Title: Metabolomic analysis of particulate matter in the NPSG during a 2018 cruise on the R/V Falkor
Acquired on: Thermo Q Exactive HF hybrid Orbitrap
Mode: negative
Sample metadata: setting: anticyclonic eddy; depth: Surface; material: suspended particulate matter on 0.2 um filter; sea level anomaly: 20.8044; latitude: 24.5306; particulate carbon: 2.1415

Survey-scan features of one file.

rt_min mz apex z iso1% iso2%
4.65 181.958 1.1e5 - - -
4.65 124.998 1.1e5 - - -
4.66 356.885 1.5e5 - - -
4.66 227.201 1.2e5 - - -
4.68 60.870 5.0e5 - - -
4.68 263.114 1.3e5 - - -
4.69 301.166 1.1e5 - - -
4.71 215.837 1.3e5 - - -
4.72 114.935 5.6e5 - - -
4.74 116.927 3.8e5 - - -
4.74 61.027 3.0e5 - - -
4.74 96.959 1.3e5 - - -
4.74 100.039 1.2e5 - - -
4.75 82.029 8.0e5 - - -
4.75 82.040 7.6e5 - - -
4.75 68.013 6.9e5 - - -
4.75 105.045 6.7e5 - - -
4.75 120.056 6.7e5 - - -
4.75 134.035 6.1e5 - - -
4.75 148.051 6.0e5 - - -
4.75 131.035 5.7e5 - - -
4.75 133.051 5.2e5 - - -
4.75 130.040 5.2e5 - - -
4.75 121.051 5.2e5 - - -
4.75 118.040 4.9e5 - - -
4.75 110.035 4.6e5 - - -
4.75 150.066 4.3e5 - - -
4.75 122.035 3.9e5 - - -
4.75 107.024 3.8e5 - - -
4.75 124.051 3.6e5 - - -
4.75 99.019 3.4e5 - - -
4.75 147.067 3.3e5 - - -
4.75 96.056 2.8e5 - - -
4.75 157.086 1.2e5 - - -
4.75 191.093 1.0e5 - - -
4.77 389.182 1.1e5 - - -
4.77 389.871 1.0e5 - - -
4.78 287.114 1.2e5 - - -
4.78 352.895 8.7e4 - - -
4.80 128.034 1.2e5 - - -
